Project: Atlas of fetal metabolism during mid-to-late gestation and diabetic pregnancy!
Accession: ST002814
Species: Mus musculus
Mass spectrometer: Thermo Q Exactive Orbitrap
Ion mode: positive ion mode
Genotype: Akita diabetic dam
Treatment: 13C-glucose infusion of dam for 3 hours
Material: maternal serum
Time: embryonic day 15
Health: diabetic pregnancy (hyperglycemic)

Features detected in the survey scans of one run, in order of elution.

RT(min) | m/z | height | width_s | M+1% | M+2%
15.84 | 462.855 | 1.1e4 | 35 | - | -
15.84 | 145.018 | 1.1e4 | 123 | - | -
15.84 | 215.076 | 9.7e3 | 130 | - | -
15.84 | 258.979 | 8.0e3 | 113 | - | -
15.84 | 246.922 | 7.0e3 | 46 | - | -
15.84 | 203.071 | 6.2e3 | 63 | - | -
15.84 | 522.822 | 6.2e3 | 42 | - | -
15.84 | 335.156 | 5.4e3 | 74 | - | -
15.84 | 255.068 | 5.0e3 | 14 | - | -
15.84 | 220.896 | 4.7e3 | 14 | - | -
15.90 | 144.927 | 1.5e5 | 53 | - | -
15.90 | 164.930 | 8.0e4 | 60 | - | -
15.90 | 184.919 | 5.9e4 | 39 | - | -
15.90 | 218.948 | 3.4e4 | 49 | - | -
15.90 | 406.886 | 2.4e4 | 35 | - | -
15.90 | 362.896 | 2.2e4 | 39 | - | -
15.90 | 212.015 | 2.2e4 | 31 | - | -
15.90 | 159.995 | 1.5e4 | 49 | - | -
15.90 | 528.828 | 1.2e4 | 32 | - | -
15.90 | 146.925 | 1.1e4 | 46 | - | -
15.90 | 262.937 | 1.1e4 | 46 | - | -
15.90 | 306.927 | 1.1e4 | 39 | - | -
15.90 | 310.911 | 8.5e3 | 32 | - | -
15.90 | 225.966 | 8.3e3 | 35 | - | -
15.90 | 608.837 | 7.2e3 | 21 | - | -
15.90 | 228.909 | 6.7e3 | 25 | - | -
15.90 | 278.927 | 5.5e3 | 25 | - | -
15.90 | 236.112 | 3.7e3 | 18 | - | -
15.96 | 186.911 | 3.4e4 | 39 | - | -
15.96 | 250.891 | 3.3e4 | 32 | - | -
15.96 | 226.904 | 3.2e4 | 21 | - | -
15.96 | 362.022 | 1.6e4 | 35 | - | -
15.96 | 334.873 | 1.6e4 | 14 | - | -
15.96 | 204.922 | 1.4e4 | 35 | - | -
15.96 | 340.040 | 1.3e4 | 63 | - | -
15.96 | 328.909 | 1.3e4 | 21 | - | -
15.96 | 402.014 | 1.3e4 | 21 | - | -
15.96 | 270.893 | 9.4e3 | 17 | - | -
15.96 | 424.022 | 9.1e3 | 35 | - | -
15.96 | 490.868 | 8.9e3 | 14 | - | -
15.96 | 163.029 | 8.4e3 | 102 | - | -
15.96 | 384.878 | 7.2e3 | 21 | - | -
15.96 | 202.933 | 5.3e3 | 28 | - | -
16.02 | 356.896 | 1.8e4 | 20 | - | -
16.02 | 266.896 | 1.8e4 | 17 | - | -
16.02 | 542.855 | 1.0e4 | 14 | - | -
16.08 | 169.122 | 2.1e4 | 279 | - | -
16.08 | 444.848 | 1.8e4 | 17 | - | -
16.08 | 506.849 | 8.7e3 | 21 | - | -
16.08 | 173.117 | 8.5e3 | 182 | - | -
16.08 | 118.100 | 7.3e3 | 186 | - | -
16.08 | 135.080 | 5.6e3 | 113 | - | -
16.08 | 550.810 | 5.4e3 | 17 | - | -
16.14 | 142.005 | 3.0e4 | 62 | - | -
16.14 | 212.063 | 1.7e4 | 24 | - | -
16.14 | 216.066 | 1.3e4 | 147 | - | -
16.24 | 937.772 | 5.0e4 | 23 | - | -
16.24 | 979.764 | 3.9e4 | 20 | - | -
16.24 | 927.284 | 2.1e4 | 16 | - | -
16.30 | 128.943 | 1.1e5 | 13 | - | -
16.30 | 895.781 | 7.0e4 | 20 | - | -
16.30 | 140.971 | 6.6e4 | 58 | - | -
16.30 | 831.809 | 6.2e4 | 20 | - | -
16.30 | 957.781 | 3.9e4 | 16 | - | -
16.30 | 168.957 | 3.9e4 | 13 | - | -
16.30 | 70.315 | 3.0e4 | 16 | - | -
16.30 | 885.292 | 2.9e4 | 23 | - | -
16.30 | 184.961 | 2.5e4 | 37 | - | -
16.30 | 948.762 | 2.5e4 | 20 | - | -
16.30 | 236.072 | 2.1e4 | 212 | - | -
16.35 | 128.957 | 3.0e5 | 23 | - | -
16.35 | 169.003 | 2.6e5 | 20 | - | -
16.35 | 128.935 | 2.5e5 | 20 | - | -
16.35 | 705.835 | 1.9e5 | 20 | - | -
16.35 | 601.845 | 1.4e5 | 16 | - | -
16.35 | 769.809 | 1.1e5 | 20 | - | -
16.35 | 168.919 | 1.1e5 | 20 | - | -
16.35 | 517.863 | 8.7e4 | 16 | - | -
16.35 | 926.783 | 8.6e4 | 23 | - | -
16.35 | 789.818 | 8.1e4 | 16 | - | -
16.35 | 128.962 | 7.2e4 | 23 | - | -
16.35 | 990.755 | 6.1e4 | 13 | - | -
16.35 | 696.818 | 6.0e4 | 20 | - | -
16.35 | 206.943 | 5.9e4 | 26 | - | -
16.35 | 274.960 | 5.8e4 | 16 | - | -
16.35 | 212.032 | 5.3e4 | 23 | - | -
16.35 | 256.058 | 5.3e4 | 139 | - | -
16.35 | 675.338 | 4.9e4 | 13 | - | -
16.35 | 581.836 | 4.8e4 | 13 | - | -
16.35 | 801.310 | 4.3e4 | 13 | - | -
16.35 | 168.929 | 4.0e4 | 16 | - | -
16.35 | 79.647 | 3.8e4 | 13 | - | -
16.35 | 791.789 | 3.5e4 | 16 | - | -
16.35 | 770.311 | 3.1e4 | 16 | - | -
16.35 | 591.356 | 3.0e4 | 20 | - | -
16.35 | 917.763 | 2.5e4 | 16 | - | -
16.41 | 676.809 | 3.3e5 | 20 | - | -
16.41 | 592.827 | 3.3e5 | 20 | 10 | -
16.41 | 738.809 | 3.3e5 | 20 | - | -
16.41 | 674.836 | 2.9e5 | 16 | - | -
16.41 | 105.042 | 2.4e5 | 30 | - | -
16.41 | 486.837 | 2.4e5 | 20 | - | -
16.41 | 552.808 | 2.3e5 | 20 | - | -
16.41 | 530.827 | 2.2e5 | 20 | - | -
16.41 | 968.773 | 2.1e5 | 20 | 18 | -
16.41 | 862.809 | 2.0e5 | 20 | - | -
16.41 | 621.854 | 2.0e5 | 16 | - | -
16.41 | 590.854 | 2.0e5 | 16 | - | -
16.41 | 663.845 | 2.0e5 | 16 | - | -
16.41 | 822.791 | 1.9e5 | 20 | - | -
16.41 | 614.809 | 1.9e5 | 20 | - | -
16.41 | 758.818 | 1.9e5 | 20 | 12 | -
16.41 | 579.863 | 1.9e5 | 16 | - | -
16.41 | 946.792 | 1.7e5 | 20 | - | -
16.41 | 698.791 | 1.7e5 | 20 | - | -
16.41 | 211.951 | 1.6e5 | 23 | - | -
16.41 | 685.827 | 1.5e5 | 20 | - | -
16.41 | 643.836 | 1.4e5 | 13 | - | -
16.41 | 727.818 | 1.4e5 | 20 | - | -
16.41 | 842.800 | 1.3e5 | 20 | - | -
16.41 | 636.791 | 1.3e5 | 20 | - | -
16.41 | 906.773 | 1.2e5 | 20 | - | -
16.41 | 537.872 | 1.2e5 | 13 | - | -
16.41 | 747.827 | 1.2e5 | 20 | - | -
16.41 | 559.854 | 1.0e5 | 16 | - | -
16.41 | 811.800 | 8.8e4 | 23 | - | -
16.41 | 853.791 | 8.3e4 | 23 | - | -
16.41 | 760.790 | 8.2e4 | 16 | - | -
16.41 | 782.773 | 7.9e4 | 20 | - | -
16.41 | 186.956 | 7.7e4 | 20 | - | -
16.41 | 314.901 | 7.6e4 | 16 | - | -
16.41 | 484.893 | 7.4e4 | 23 | - | -
16.41 | 317.915 | 6.8e4 | 16 | - | -
16.41 | 612.837 | 6.1e4 | 16 | - | -
16.41 | 592.800 | 5.8e4 | 13 | - | -
16.41 | 398.884 | 5.8e4 | 16 | - | -
16.41 | 539.845 | 5.6e4 | 10 | - | -
16.41 | 873.800 | 5.6e4 | 23 | - | -
16.41 | 528.854 | 5.4e4 | 16 | - | -
16.41 | 633.346 | 5.2e4 | 13 | - | -
16.41 | 209.972 | 5.1e4 | 20 | - | -
16.41 | 720.772 | 5.0e4 | 16 | - | -
16.41 | 915.791 | 4.6e4 | 20 | - | -
16.41 | 622.356 | 4.4e4 | 10 | - | -
16.41 | 759.319 | 4.4e4 | 16 | 51 | -
16.41 | 623.827 | 4.2e4 | 13 | - | -
16.41 | 77.204 | 4.2e4 | 16 | - | -
16.41 | 658.771 | 4.2e4 | 13 | - | -
16.41 | 127.969 | 4.2e4 | 13 | - | -
16.41 | 475.872 | 3.7e4 | 13 | - | -
16.41 | 145.980 | 3.4e4 | 16 | - | -
16.41 | 88.978 | 3.2e4 | 13 | - | -
16.41 | 706.337 | 3.0e4 | 13 | - | -
16.41 | 84.963 | 2.5e4 | 23 | - | -
16.46 | 128.972 | 3.4e5 | 13 | - | -
16.46 | 128.959 | 3.0e5 | 20 | - | -
16.46 | 168.922 | 2.9e5 | 20 | - | -
16.46 | 168.887 | 2.5e5 | 23 | - | -
16.46 | 147.998 | 2.2e5 | 26 | - | -
16.46 | 128.933 | 1.6e5 | 20 | - | -
16.46 | 128.947 | 1.5e5 | 26 | - | -
16.46 | 234.879 | 1.2e5 | 16 | - | -
16.46 | 234.958 | 1.2e5 | 16 | - | -
16.46 | 234.823 | 9.5e4 | 20 | - | -
16.46 | 104.008 | 9.4e4 | 23 | - | -
16.46 | 128.964 | 8.0e4 | 20 | - | -
16.46 | 168.915 | 7.3e4 | 16 | - | -
16.46 | 190.953 | 6.4e4 | 23 | - | -
16.46 | 274.861 | 6.3e4 | 16 | - | -
16.46 | 651.823 | 5.4e4 | 13 | - | -
16.46 | 318.838 | 4.5e4 | 16 | - | -
16.46 | 180.963 | 4.3e4 | 44 | - | -
16.46 | 312.906 | 3.7e4 | 16 | - | -
16.46 | 106.960 | 3.2e4 | 20 | - | -
16.46 | 212.902 | 2.9e4 | 13 | - | -
16.46 | 380.704 | 2.6e4 | 13 | - | -
16.46 | 212.853 | 2.4e4 | 13 | - | -
16.51 | 128.948 | 3.5e5 | 23 | - | -
16.51 | 732.801 | 3.1e5 | 16 | - | -
16.51 | 168.970 | 2.6e5 | 26 | - | -
16.51 | 816.783 | 2.2e5 | 13 | - | -
16.51 | 670.801 | 1.9e5 | 13 | - | -
16.51 | 900.765 | 1.6e5 | 13 | - | -
16.51 | 794.801 | 1.3e5 | 16 | - | -
16.51 | 692.783 | 1.2e5 | 13 | - | -
16.51 | 608.800 | 1.1e5 | 13 | - | -
16.51 | 640.832 | 1.0e5 | 13 | - | -
16.51 | 754.782 | 9.3e4 | 13 | - | -
16.51 | 128.945 | 8.7e4 | 26 | - | -
16.51 | 630.783 | 8.5e4 | 16 | - | -
16.51 | 546.801 | 8.3e4 | 13 | - | -
16.51 | 144.920 | 7.8e4 | 30 | - | -
16.51 | 274.791 | 4.3e4 | 20 | - | -
16.57 | 440.837 | 3.5e5 | 16 | - | -
16.57 | 710.819 | 3.0e5 | 16 | - | -
16.57 | 586.818 | 2.9e5 | 16 | - | -
16.57 | 462.818 | 2.7e5 | 16 | - | -
16.57 | 224.912 | 2.1e5 | 40 | - | -
16.57 | 524.819 | 1.7e5 | 16 | - | -
16.57 | 832.757 | 1.2e5 | 13 | - | -
16.57 | 184.853 | 8.6e4 | 23 | - | -
16.57 | 714.764 | 6.3e4 | 13 | - | -
16.57 | 184.913 | 5.4e4 | 26 | - | -
16.63 | 664.793 | 3.3e5 | 13 | - | -
16.63 | 642.811 | 3.3e5 | 16 | - | -
16.63 | 412.821 | 2.9e5 | 16 | - | -
16.63 | 518.811 | 2.9e5 | 16 | - | -
16.63 | 748.774 | 2.3e5 | 13 | - | -
16.63 | 726.793 | 2.3e5 | 13 | - | -
16.63 | 456.810 | 2.1e5 | 16 | - | -
16.63 | 478.792 | 2.0e5 | 13 | - | -
16.63 | 602.792 | 1.7e5 | 13 | - | -
16.63 | 686.774 | 1.5e5 | 13 | - | -
16.63 | 848.731 | 1.2e5 | 13 | - | -
16.63 | 540.793 | 9.8e4 | 13 | - | -
16.63 | 128.940 | 9.6e4 | 23 | - | -
16.63 | 144.950 | 8.8e4 | 20 | - | -
16.63 | 582.809 | 8.3e4 | 13 | - | -
16.63 | 498.827 | 8.2e4 | 13 | - | -
16.63 | 786.731 | 6.9e4 | 13 | - | -
16.63 | 144.906 | 6.7e4 | 26 | - | -
16.63 | 646.759 | 6.5e4 | 13 | - | -
16.63 | 640.748 | 6.0e4 | 13 | - | -
16.63 | 270.899 | 5.5e4 | 20 | - | -
16.68 | 680.767 | 2.9e5 | 16 | - | -
16.68 | 658.785 | 2.7e5 | 20 | - | -
16.68 | 308.855 | 2.2e5 | 23 | - | -
16.68 | 534.784 | 2.0e5 | 20 | - | -
16.68 | 428.796 | 1.9e5 | 20 | - | -
16.68 | 472.784 | 1.8e5 | 20 | - | -
16.68 | 742.767 | 1.7e5 | 16 | - | -
16.68 | 764.748 | 1.6e5 | 13 | - | -
16.68 | 160.893 | 1.4e5 | 23 | - | -
16.68 | 702.748 | 1.4e5 | 13 | - | -
16.68 | 618.766 | 1.4e5 | 16 | - | -
16.68 | 494.766 | 1.3e5 | 16 | - | -
16.68 | 864.705 | 1.1e5 | 13 | - | -
16.68 | 718.722 | 1.0e5 | 16 | - | -
16.68 | 514.801 | 9.0e4 | 20 | - | -
16.68 | 374.826 | 8.8e4 | 13 | - | -
16.68 | 392.862 | 8.3e4 | 23 | - | -
16.68 | 556.766 | 8.0e4 | 20 | - | -
16.68 | 682.765 | 6.8e4 | 13 | - | -
16.68 | 200.923 | 6.7e4 | 33 | - | -
16.68 | 476.845 | 6.7e4 | 16 | - | -
16.68 | 826.749 | 6.3e4 | 13 | - | -
16.68 | 562.777 | 6.0e4 | 20 | - | -
16.68 | 78.963 | 5.9e4 | 36 | - | -
16.68 | 842.722 | 5.3e4 | 16 | - | -
16.68 | 286.873 | 4.9e4 | 23 | - | -
16.68 | 578.751 | 4.6e4 | 20 | - | -
16.68 | 272.032 | 3.1e4 | 50 | - | -
16.74 | 80.954 | 3.6e5 | 36 | - | -
16.74 | 284.875 | 3.6e5 | 23 | - | -
16.74 | 144.907 | 3.5e5 | 20 | - | -
16.74 | 160.878 | 2.9e5 | 30 | - | -
16.74 | 450.802 | 2.7e5 | 23 | - | -
16.74 | 696.740 | 2.6e5 | 20 | - | -
16.74 | 324.829 | 2.2e5 | 27 | - | -
16.74 | 674.758 | 2.2e5 | 20 | - | -
16.74 | 144.921 | 2.1e5 | 23 | - | -
16.74 | 144.933 | 1.9e5 | 27 | - | -
16.74 | 308.881 | 1.8e5 | 23 | - | -
16.74 | 780.723 | 1.7e5 | 13 | - | -
16.74 | 550.758 | 1.7e5 | 20 | - | -
16.74 | 160.954 | 1.6e5 | 16 | - | -
16.74 | 164.897 | 1.6e5 | 33 | - | -
16.74 | 758.740 | 1.6e5 | 16 | - | -
16.74 | 488.758 | 1.2e5 | 20 | - | -
16.74 | 492.819 | 1.1e5 | 23 | - | -
16.74 | 634.740 | 1.1e5 | 20 | - | -
16.74 | 614.757 | 1.1e5 | 20 | - | -
16.74 | 300.849 | 1.1e5 | 23 | - | -
16.74 | 880.678 | 1.1e5 | 16 | - | -
16.74 | 510.740 | 8.2e4 | 20 | - | -
16.74 | 184.891 | 8.0e4 | 26 | - | -
16.74 | 660.782 | 7.8e4 | 13 | - | -
16.74 | 698.739 | 7.2e4 | 16 | - | -
16.74 | 814.669 | 6.6e4 | 20 | - | -
16.74 | 452.800 | 6.1e4 | 23 | - | -
16.74 | 572.741 | 6.0e4 | 16 | - | -
16.74 | 818.678 | 6.0e4 | 20 | - | -
16.74 | 468.775 | 5.9e4 | 20 | - | -
16.74 | 144.902 | 5.7e4 | 26 | - | -
16.74 | 160.928 | 5.2e4 | 33 | - | -
16.74 | 656.721 | 5.0e4 | 16 | - | -
16.74 | 678.706 | 4.9e4 | 20 | - | -
16.74 | 672.695 | 4.7e4 | 13 | - | -
16.74 | 694.734 | 4.6e4 | 13 | - | -
16.74 | 552.756 | 4.6e4 | 23 | - | -
16.74 | 964.659 | 4.5e4 | 13 | - | -
16.74 | 81.988 | 4.4e4 | 26 | - | -
16.74 | 760.738 | 4.3e4 | 13 | - | -
16.74 | 776.712 | 4.2e4 | 23 | - | -
16.74 | 94.954 | 3.9e4 | 40 | - | -
16.79 | 528.777 | 3.5e5 | 23 | - | -
16.79 | 628.733 | 3.2e5 | 20 | - | -
16.79 | 79.990 | 2.8e5 | 33 | - | -
16.79 | 712.714 | 2.3e5 | 20 | - | -
16.79 | 466.776 | 2.1e5 | 23 | - | -
16.79 | 446.792 | 2.1e5 | 26 | - | -
16.79 | 144.881 | 2.0e5 | 27 | - | -
16.79 | 404.776 | 2.0e5 | 23 | - | -
16.79 | 690.732 | 1.6e5 | 20 | - | -
16.79 | 222.901 | 1.6e5 | 30 | - | -
16.79 | 796.697 | 1.3e5 | 20 | - | -
16.79 | 774.714 | 1.3e5 | 23 | - | -
16.79 | 340.803 | 1.2e5 | 23 | - | -
16.79 | 444.769 | 1.2e5 | 20 | - | -
16.79 | 508.793 | 1.1e5 | 23 | - | -
16.79 | 530.775 | 1.1e5 | 20 | - | -
16.79 | 630.731 | 1.1e5 | 23 | - | -
16.79 | 812.670 | 1.1e5 | 23 | - | -
16.79 | 566.732 | 1.1e5 | 20 | - | -
16.79 | 124.943 | 9.2e4 | 36 | - | -
16.79 | 790.688 | 8.9e4 | 23 | - | -
16.79 | 734.696 | 8.8e4 | 20 | - | -
16.79 | 650.715 | 8.2e4 | 23 | - | -
16.79 | 676.757 | 7.7e4 | 23 | - | -
16.79 | 714.713 | 7.5e4 | 17 | - | -
16.79 | 750.670 | 7.4e4 | 20 | - | -
16.79 | 692.731 | 7.0e4 | 20 | - | -
16.79 | 896.652 | 6.9e4 | 20 | - | -
16.79 | 176.812 | 6.9e4 | 13 | - | -
16.79 | 240.885 | 6.9e4 | 36 | - | -
16.79 | 601.767 | 6.2e4 | 13 | - | -
16.79 | 504.732 | 6.2e4 | 23 | - | -
16.79 | 798.694 | 6.0e4 | 17 | - | -
16.79 | 176.866 | 6.0e4 | 17 | - | -
16.79 | 460.742 | 5.9e4 | 23 | - | -
16.79 | 136.021 | 5.8e4 | 361 | - | -
16.79 | 200.818 | 5.7e4 | 30 | - | -
16.79 | 220.863 | 5.4e4 | 27 | - | -
16.79 | 912.627 | 5.2e4 | 23 | - | -
16.79 | 980.634 | 5.2e4 | 13 | - | -
16.79 | 302.808 | 5.2e4 | 23 | - | -
16.79 | 200.884 | 5.0e4 | 26 | - | -
16.79 | 78.937 | 5.0e4 | 40 | - | -
16.79 | 594.776 | 5.0e4 | 13 | - | -
16.79 | 858.696 | 4.8e4 | 20 | - | -
16.79 | 834.652 | 4.8e4 | 20 | - | -
16.79 | 588.714 | 4.5e4 | 20 | - | -
16.79 | 898.650 | 4.5e4 | 17 | - | -
16.79 | 610.750 | 4.3e4 | 20 | - | -
16.79 | 914.622 | 3.9e4 | 20 | - | -
16.79 | 204.889 | 3.8e4 | 23 | - | -
16.79 | 850.624 | 3.8e4 | 23 | - | -
16.79 | 651.745 | 3.8e4 | 23 | - | -
16.79 | 830.641 | 3.6e4 | 23 | - | -
16.79 | 652.712 | 3.6e4 | 17 | - | -
16.79 | 752.667 | 3.1e4 | 17 | - | -
16.85 | 460.768 | 3.1e5 | 30 | - | -
16.85 | 160.924 | 2.5e5 | 23 | - | -
16.85 | 278.829 | 2.4e5 | 30 | - | -
16.85 | 522.769 | 2.3e5 | 27 | - | -
16.85 | 160.880 | 2.2e5 | 23 | - | -
16.85 | 544.750 | 2.0e5 | 27 | - | -
16.85 | 398.768 | 1.9e5 | 27 | - | -
16.85 | 160.894 | 1.7e5 | 27 | - | -
16.85 | 384.792 | 1.6e5 | 23 | - | -
16.85 | 728.688 | 1.6e5 | 23 | - | -
16.85 | 644.706 | 1.5e5 | 27 | - | -
16.85 | 340.828 | 1.2e5 | 33 | - | -
16.85 | 706.706 | 1.2e5 | 20 | - | -
16.85 | 424.810 | 1.2e5 | 27 | - | -
16.85 | 482.750 | 9.9e4 | 23 | - | -
16.85 | 378.784 | 9.6e4 | 30 | - | -
16.85 | 646.705 | 9.4e4 | 23 | - | -
16.85 | 420.750 | 9.4e4 | 27 | - | -
16.85 | 624.723 | 9.4e4 | 27 | 27 | -
16.85 | 176.902 | 9.3e4 | 23 | - | -
16.85 | 524.767 | 9.1e4 | 27 | - | -
16.85 | 546.749 | 7.9e4 | 20 | - | -
16.85 | 730.686 | 7.0e4 | 17 | - | -
16.85 | 400.766 | 6.9e4 | 23 | - | -
16.85 | 744.662 | 6.4e4 | 27 | - | -
16.85 | 94.905 | 6.3e4 | 33 | - | -
16.85 | 94.941 | 6.1e4 | 20 | - | -
16.85 | 660.680 | 5.9e4 | 27 | - | -
16.85 | 152.972 | 5.8e4 | 33 | - | -
16.85 | 526.714 | 5.7e4 | 20 | - | -
16.85 | 828.644 | 5.7e4 | 27 | - | -
16.85 | 568.730 | 5.5e4 | 13 | - | -
16.85 | 666.688 | 4.7e4 | 23 | - | -
16.85 | 582.706 | 4.7e4 | 23 | - | -
16.85 | 766.643 | 4.4e4 | 30 | - | -
16.85 | 562.722 | 4.2e4 | 20 | - | -
16.85 | 162.922 | 3.9e4 | 27 | - | -
16.85 | 792.685 | 3.7e4 | 20 | - | -
16.85 | 874.669 | 3.6e4 | 17 | - | -
16.85 | 746.659 | 3.6e4 | 23 | - | -
16.85 | 722.679 | 3.2e4 | 27 | - | -
16.85 | 484.748 | 3.1e4 | 20 | - | -
16.85 | 364.809 | 2.7e4 | 20 | - | -
16.85 | 542.686 | 2.3e4 | 27 | - | -
16.90 | 238.875 | 2.6e5 | 33 | - | -
16.90 | 376.786 | 2.4e5 | 33 | - | -
16.90 | 314.786 | 2.2e5 | 30 | - | -
16.90 | 622.724 | 2.0e5 | 27 | - | -
16.90 | 140.917 | 1.9e5 | 40 | - | -
